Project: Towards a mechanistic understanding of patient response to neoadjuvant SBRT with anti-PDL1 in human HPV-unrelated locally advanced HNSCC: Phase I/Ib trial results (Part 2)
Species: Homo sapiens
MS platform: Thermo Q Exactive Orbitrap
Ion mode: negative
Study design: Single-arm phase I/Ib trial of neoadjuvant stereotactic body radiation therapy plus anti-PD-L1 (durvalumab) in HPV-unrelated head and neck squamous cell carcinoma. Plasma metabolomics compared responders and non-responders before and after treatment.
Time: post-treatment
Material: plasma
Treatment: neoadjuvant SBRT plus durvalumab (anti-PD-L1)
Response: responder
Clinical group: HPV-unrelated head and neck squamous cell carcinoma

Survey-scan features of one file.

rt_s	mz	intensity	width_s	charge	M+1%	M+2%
133	217.047	4.2e4	9	-	-	-
133	254.079	4.0e4	17	-	-	-
133	246.053	4.0e4	15	-	-	-
133	173.065	3.9e4	22	-	-	-
133	226.036	3.8e4	15	-	-	-
133	185.065	3.7e4	14	-	-	-
133	104.000	3.6e4	15	-	-	-
133	162.053	3.6e4	13	-	-	-
133	817.579	3.1e4	5	-	-	-
133	253.084	3.1e4	15	-	-	-
133	131.023	3.0e4	7	-	-	-
133	253.048	3.0e4	8	-	-	-
133	151.014	2.9e4	11	-	-	-
133	91.005	2.5e4	7	-	-	-
133	190.015	2.3e4	1	-	-	-
133	114.008	1.3e5	3	-	-	-
133	236.069	9.7e4	14	-	-	-
133	193.026	9.0e4	17	-	-	-
133	172.038	8.3e4	11	-	-	-
133	238.048	6.6e4	16	-	-	-
133	182.010	5.5e4	17	-	-	-
133	248.069	5.2e4	21	-	-	-
133	241.084	4.7e4	14	-	-	-
133	241.048	4.5e4	19	-	-	-
133	199.025	4.3e4	19	-	-	-
133	224.032	4.3e4	15	-	-	-
133	153.019	4.1e4	11	-	-	-
133	72.992	3.8e4	18	-	-	-
133	227.032	3.7e4	16	-	-	-
133	143.018	3.7e4	11	-	-	-
133	263.080	3.3e4	11	-	-	-
133	211.049	3.0e4	17	-	-	-
133	143.048	3.0e4	16	-	-	-
133	194.021	2.9e4	8	-	-	-
133	199.045	2.8e4	8	-	-	-
133	295.807	2.5e4	3	-	-	-
133	251.105	2.3e4	4	-	-	-
133	146.022	1.7e5	18	-	-	-
133	158.010	1.6e5	19	-	-	-
133	148.025	1.6e5	17	-	-	-
133	96.008	1.2e5	22	-	-	-
133	211.037	1.2e5	18	-	-	-
133	121.003	1.0e5	18	-	-	-
133	145.038	9.0e4	18	-	-	-
133	125.034	6.8e4	22	-	-	-
133	229.047	6.3e4	15	-	-	-
133	170.022	5.2e4	17	-	-	-
133	184.050	4.6e4	19	-	-	-
133	157.027	4.2e4	8	-	-	-
133	162.049	4.1e4	11	-	-	-
133	192.052	3.9e4	13	-	-	-
133	186.030	3.1e4	6	-	-	-
133	214.048	2.5e4	6	-	-	-
133	88.005	2.5e4	4	-	-	-
133	186.005	2.4e4	4	-	-	-
134	98.034	1.5e5	13	-	-	-
134	160.062	1.3e5	21	-	-	-
134	137.046	1.2e5	13	-	-	-
134	115.014	1.1e5	11	-	-	-
134	96.019	9.9e4	13	-	-	-
134	204.052	9.7e4	13	-	-	-
134	176.020	8.0e4	12	-	-	-
134	126.030	7.8e4	13	-	-	-
134	139.025	7.0e4	11	-	-	-
134	165.004	7.0e4	11	-	-	-
134	94.040	6.7e4	22	-	-	-
134	135.038	6.6e4	16	-	-	-
134	167.020	6.5e4	13	-	-	-
134	187.073	6.1e4	13	-	-	-
134	106.027	5.7e4	18	-	-	-
134	238.084	5.6e4	22	-	-	-
134	124.998	5.2e4	13	-	-	-
134	85.003	5.0e4	14	-	-	-
134	226.073	4.8e4	13	-	-	-
134	152.009	4.8e4	10	-	-	-
134	140.045	4.6e4	22	-	-	-
134	189.052	4.5e4	17	-	-	-
134	100.003	4.1e4	19	-	-	-
134	109.014	4.0e4	20	-	-	-
134	226.084	4.0e4	18	-	-	-
134	218.068	3.7e4	15	-	-	-
134	136.998	3.7e4	11	-	-	-
134	127.014	3.6e4	12	-	-	-
134	206.031	3.4e4	6	-	-	-
134	162.017	3.4e4	15	-	-	-
134	134.018	3.3e4	15	-	-	-
134	178.061	3.2e4	21	-	-	-
134	179.020	3.1e4	25	-	-	-
134	192.015	3.1e4	4	-	-	-
134	164.057	2.9e4	17	-	-	-
134	216.052	6.8e4	20	-	-	-
134	180.040	4.4e4	21	-	-	-
134	269.212	4.2e4	2	-	-	-
134	194.034	3.9e4	19	-	-	-
134	232.037	3.2e4	15	-	-	-
134	266.116	3.1e4	8	-	-	-
135	212.068	4.1e4	19	-	-	-
135	183.030	1.8e5	15	-	-	-
135	194.046	1.7e5	15	-	-	-
135	180.031	1.7e5	16	-	-	-
135	212.057	1.6e5	9	-	-	-
135	129.032	1.6e5	15	-	-	-
135	199.037	1.6e5	18	-	-	-
135	169.014	1.6e5	16	-	-	-
135	155.023	1.5e5	18	-	-	-
135	207.042	1.5e5	15	-	-	-
135	225.052	1.4e5	15	-	-	-
135	181.051	1.3e5	15	-	-	-
135	177.041	1.3e5	19	-	-	-
135	221.057	1.3e5	15	-	-	-
135	149.009	1.2e5	22	-	-	-
135	160.014	1.2e5	18	-	-	-
135	160.038	1.2e5	18	-	-	-
135	160.050	1.2e5	20	-	-	-
135	202.036	1.2e5	16	-	-	-
135	119.047	1.2e5	15	-	-	-
135	210.041	1.2e5	11	-	-	-
135	145.027	1.1e5	15	-	-	-
135	169.026	1.1e5	17	-	-	-
135	222.053	1.0e5	14	-	-	-
135	197.046	1.0e5	15	-	-	-
135	133.027	1.0e5	17	-	-	-
135	208.062	1.0e5	14	-	-	-
135	196.026	1.0e5	15	-	-	-
135	158.022	9.9e4	11	-	-	-
135	201.052	9.6e4	16	-	-	-
135	214.073	9.6e4	15	-	-	-
135	202.073	9.5e4	21	-	-	-
135	176.057	9.4e4	16	-	-	-
135	223.037	9.2e4	15	-	-	-
135	129.019	9.1e4	18	-	-	-
135	239.068	9.0e4	13	-	-	-
135	237.053	8.8e4	19	-	-	-
135	148.038	8.7e4	18	-	-	-
135	115.029	8.4e4	16	-	-	-
135	137.034	8.0e4	23	-	-	-
135	185.033	7.9e4	19	-	-	-
135	192.031	7.5e4	17	-	-	-
135	168.043	7.4e4	15	-	-	-
135	172.051	7.4e4	12	-	-	-
135	224.057	7.4e4	9	-	-	-
135	234.053	7.3e4	16	-	-	-
135	224.068	7.1e4	19	-	-	-
135	154.040	6.6e4	16	-	-	-
135	197.034	6.1e4	13	-	-	-
135	191.056	5.9e4	17	-	-	-
135	250.084	5.9e4	19	-	-	-
135	171.018	5.8e4	11	-	-	-
135	140.012	5.4e4	15	-	-	-
135	195.030	5.2e4	8	-	-	-
135	161.033	5.2e4	17	-	-	-
135	233.058	5.2e4	9	-	-	-
135	179.035	5.0e4	15	-	-	-
135	251.068	4.9e4	13	-	-	-
135	195.067	4.8e4	9	-	-	-
135	212.045	4.7e4	11	-	-	-
135	260.069	4.5e4	9	-	-	-
135	203.057	4.5e4	16	-	-	-
135	249.053	4.4e4	11	-	-	-
135	181.039	4.4e4	13	-	-	-
135	229.084	4.1e4	22	-	-	-
135	166.025	4.0e4	16	-	-	-
135	220.062	3.8e4	11	-	-	-
135	261.064	3.8e4	13	-	-	-
135	235.037	3.7e4	11	-	-	-
135	208.050	3.7e4	14	-	-	-
135	213.041	3.7e4	9	-	-	-
135	195.054	3.5e4	14	-	-	-
135	249.064	3.5e4	16	-	-	-
135	211.062	3.5e4	16	-	-	-
135	127.016	3.5e4	16	-	-	-
135	209.046	3.4e4	16	-	-	-
135	222.078	3.4e4	17	-	-	-
135	172.014	3.3e4	9	-	-	-
135	179.023	3.2e4	17	-	-	-
135	193.039	3.1e4	5	-	-	-
135	189.060	3.0e4	10	-	-	-
135	247.048	3.0e4	11	-	-	-
135	126.008	3.0e4	16	-	-	-
135	278.079	3.0e4	6	-	-	-
135	175.036	3.0e4	16	-	-	-
135	236.057	2.9e4	7	-	-	-
135	253.809	2.8e4	13	-	-	-
135	83.000	2.8e4	4	-	-	-
135	178.049	2.8e4	13	-	-	-
135	185.070	2.7e4	20	-	-	-
135	279.075	2.7e4	4	-	-	-
135	277.059	2.6e4	3	-	-	-
136	185.057	1.6e5	19	-	-	-
136	135.019	1.3e5	16	-	-	-
136	161.009	1.3e5	18	-	-	-
136	114.008	1.3e5	5	-	-	-
136	132.006	1.2e5	16	-	-	-
136	162.030	1.2e5	17	-	-	-
136	187.062	1.1e5	21	-	-	-
136	133.039	1.1e5	17	-	-	-
136	128.024	1.0e5	15	-	-	-
136	187.025	8.9e4	17	-	-	-
136	164.045	8.2e4	17	-	-	-
136	215.068	7.9e4	19	-	-	-
